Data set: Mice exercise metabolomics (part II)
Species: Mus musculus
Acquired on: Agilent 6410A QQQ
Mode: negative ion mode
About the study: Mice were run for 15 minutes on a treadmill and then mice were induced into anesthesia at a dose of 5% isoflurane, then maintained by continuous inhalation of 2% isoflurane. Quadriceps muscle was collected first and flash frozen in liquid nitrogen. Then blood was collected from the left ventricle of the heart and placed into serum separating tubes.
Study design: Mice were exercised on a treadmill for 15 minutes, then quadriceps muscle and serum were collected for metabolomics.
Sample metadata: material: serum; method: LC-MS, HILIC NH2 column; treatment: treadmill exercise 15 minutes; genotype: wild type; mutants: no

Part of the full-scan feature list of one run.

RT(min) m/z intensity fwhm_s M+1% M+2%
1.59 253.219 1.4e3 7 - -
1.59 536.507 1.2e3 8 35 -
1.59 749.530 1.1e3 4 - -
1.59 605.489 1.1e3 10 - -
1.59 271.089 1.0e3 33 - -
1.59 687.519 9.4e2 7 - -
1.59 388.822 9.3e2 10 - -
1.59 444.979 8.7e2 21 - -
1.59 284.271 8.5e2 7 - -
1.59 230.990 8.4e2 8 - -
1.61 610.542 3.8e3 7 60 20
1.61 596.528 3.5e3 7 41 -
1.61 706.632 2.5e3 7 49 -
1.61 256.237 2.1e3 27 - -
1.61 327.231 1.8e3 10 - -
1.61 585.345 1.7e3 8 55 -
1.61 673.496 1.4e3 6 - -
1.61 637.513 9.9e2 4 - -
1.61 663.506 9.1e2 6 - -
1.61 713.543 8.9e2 6 - -
1.61 386.821 8.4e2 15 - -
1.61 329.252 8.3e2 12 - -
1.62 350.309 3.0e3 8 21 -
1.62 426.355 3.0e3 8 26 -
1.62 171.141 2.4e3 48 - -
1.62 334.313 1.0e3 6 - -
1.62 239.063 9.8e2 8 - -
1.64 415.306 3.5e3 7 - -
1.64 410.329 2.7e3 7 35 -
1.64 143.110 2.1e3 92 - -
1.64 352.323 2.1e3 7 - -
1.64 227.202 1.2e3 5 - -
1.64 199.173 1.2e3 19 - -
1.64 225.082 9.8e2 6 - -
1.66 898.490 2.0e3 6 54 -
1.66 115.078 1.9e3 28 - -
1.66 428.341 1.7e3 7 - -
1.67 900.517 1.9e3 35 63 -
1.67 388.296 1.7e3 7 - -
1.69 878.589 3.4e3 4 62 -
1.69 393.278 2.0e3 10 - -
1.69 473.220 1.7e3 7 42 -
1.69 830.570 1.7e3 9 37 -
1.69 746.492 1.4e3 7 - -
1.69 825.555 1.1e3 11 - -
1.69 832.594 1.1e3 7 - -
1.69 872.601 9.9e2 7 - -
1.69 914.465 9.6e2 13 - -
1.69 807.572 8.9e2 7 - -
1.69 391.266 8.5e2 9 - -
1.71 815.551 3.5e3 6 - -
1.71 778.555 2.5e3 5 45 72
1.71 828.561 2.1e3 7 - -
1.71 744.552 2.0e3 5 55 -
1.71 421.144 1.9e3 4 - -
1.71 813.535 1.5e3 6 - -
1.71 776.544 1.5e3 9 - -
1.71 803.564 1.4e3 4 - -
1.71 697.482 1.1e3 8 50 -
1.71 743.538 1.0e3 5 - -
1.71 860.541 9.2e2 5 - -
1.71 886.558 8.9e2 7 - -
1.71 700.509 8.9e2 7 - -
1.72 804.565 3.1e3 13 - -
1.72 742.523 1.0e3 13 - -
1.74 602.315 3.1e3 13 - -
1.74 527.279 9.0e2 9 - -
1.76 558.333 3.3e3 10 - -
1.76 626.348 2.8e3 12 40 70
1.76 582.371 2.7e3 12 - -
1.76 604.317 2.5e3 13 - -
1.76 480.310 2.1e3 12 - -
1.76 580.345 2.0e3 13 - -
1.76 584.362 1.9e3 10 - -
1.76 578.325 1.8e3 15 - -
1.76 409.242 1.6e3 13 - -
1.76 581.357 1.1e3 6 - -
1.76 560.330 1.1e3 10 - -
1.76 515.282 1.0e3 5 - -
1.76 559.326 9.3e2 9 - -
1.76 663.364 8.5e2 5 - -
1.77 256.242 1.3e3 5 - -
1.77 893.593 1.2e3 6 - -
1.77 388.138 1.2e3 8 - -
1.77 661.376 1.0e3 7 58 -
1.77 824.540 9.9e2 7 - -
1.77 486.254 9.5e2 11 - -
1.77 528.292 9.5e2 12 - -
1.77 737.536 9.4e2 24 - -
1.79 345.096 1.5e3 6 - -
1.79 271.091 1.2e3 7 - -
1.79 517.272 1.1e3 11 - -
1.79 502.265 9.6e2 9 - -
1.79 552.315 9.3e2 5 - -
1.81 503.281 1.4e3 7 - -
1.81 337.336 1.0e3 6 - -
1.82 134.898 2.7e3 5 - -
1.82 197.811 2.6e3 8 - -
1.82 195.814 2.2e3 11 - -
1.82 274.057 1.9e3 4 - -
1.82 154.950 1.8e3 18 - -
1.82 261.060 1.7e3 9 - -
1.82 983.008 1.3e3 7 - -
1.82 470.262 1.1e3 5 - -
1.82 603.320 9.5e2 24 - -
1.82 416.272 9.4e2 8 - -
1.84 487.286 2.2e3 19 - -
1.84 331.108 1.1e3 8 - -
1.84 529.291 1.1e3 14 - -
1.84 192.072 8.3e2 8 - -
1.86 503.276 1.5e3 10 - -
1.86 447.271 1.1e3 19 - -
1.86 439.254 9.7e2 11 - -
1.87 774.540 2.7e3 16 - -
1.87 898.497 1.9e3 35 - -
1.87 433.291 1.6e3 13 - -
1.87 404.292 1.2e3 17 - -
1.87 449.285 1.1e3 21 - -
1.87 391.261 1.0e3 11 - -
1.89 242.178 3.8e3 20 - -
1.89 763.534 3.5e3 14 - -
1.89 410.329 2.1e3 15 - -
1.89 828.559 2.0e3 6 - -
1.89 786.517 1.4e3 9 - -
1.89 738.513 1.2e3 20 - -
1.89 358.293 8.5e2 7 - -
1.92 748.525 1.8e3 17 - -
1.92 501.266 9.7e2 17 - -
1.92 635.362 9.2e2 20 - -
1.92 515.289 8.4e2 9 - -
1.94 435.289 3.8e3 18 - -
1.96 761.581 4.1e3 12 - -
1.96 802.563 3.5e3 14 59 -
1.96 776.555 2.5e3 13 55 -
1.96 742.537 2.2e3 13 61 -
1.96 876.575 2.0e3 9 66 -
1.96 393.274 1.6e3 17 - -
1.96 171.139 1.6e3 15 - -
1.96 644.502 1.5e3 14 - -
1.96 433.295 1.4e3 10 - -
1.96 663.518 8.6e2 14 - -
1.96 739.530 8.3e2 7 - -
1.97 572.482 4.1e3 16 46 48
1.97 878.590 4.1e3 13 52 -
1.97 812.540 3.3e3 17 57 -
1.97 854.579 3.0e3 13 52 -
1.97 830.583 2.5e3 14 45 -
1.97 685.572 2.5e3 10 56 -
1.97 824.570 2.3e3 6 59 -
1.97 771.531 1.8e3 17 - -
1.97 773.533 1.5e3 12 - -
1.97 775.568 1.5e3 13 - -
1.97 670.578 1.5e3 8 - -
1.97 644.593 1.4e3 13 - -
1.97 781.556 1.3e3 19 - -
1.97 605.481 1.3e3 12 46 -
1.97 687.543 1.1e3 7 - -
1.97 715.566 1.0e3 14 - -
1.97 741.520 9.5e2 4 - -
1.97 902.533 8.8e2 15 - -
1.99 327.234 3.9e3 11 - -
1.99 415.305 3.4e3 19 38 -
1.99 826.672 3.4e3 12 65 -
1.99 562.522 3.2e3 12 42 -
1.99 723.517 3.2e3 17 56 -
1.99 649.505 3.2e3 12 42 -
1.99 778.557 3.1e3 14 56 83
1.99 656.559 2.9e3 12 - -
1.99 536.506 2.7e3 13 34 -
1.99 744.555 2.6e3 12 - -
1.99 647.617 2.4e3 11 - -
1.99 426.356 2.4e3 18 32 -
1.99 776.562 2.3e3 8 - -
1.99 751.461 2.2e3 12 55 -
1.99 798.640 2.0e3 11 69 -
1.99 758.568 1.9e3 11 63 -
1.99 694.632 1.8e3 12 50 -
1.99 529.463 1.8e3 10 49 -
1.99 303.234 1.7e3 13 - -
1.99 413.287 1.7e3 19 - -
1.99 772.534 1.7e3 16 - -
1.99 614.527 1.5e3 14 - -
1.99 721.485 1.4e3 18 - -
1.99 722.491 1.3e3 16 - -
1.99 756.552 1.3e3 14 - -
1.99 810.539 1.3e3 15 - -
1.99 586.495 1.2e3 16 60 -
1.99 719.482 1.2e3 10 - -
1.99 585.346 1.2e3 19 - -
1.99 732.538 1.2e3 12 - -
1.99 800.550 1.1e3 15 68 -
1.99 812.660 1.1e3 9 - -
1.99 692.624 1.1e3 11 - -
1.99 713.543 1.1e3 14 69 -
1.99 716.538 1.1e3 14 - -
1.99 613.512 9.8e2 13 - -
1.99 695.472 9.0e2 13 - -
1.99 718.543 8.6e2 8 - -
2.01 871.659 4.1e3 8 - -
2.01 708.647 3.9e3 13 42 -
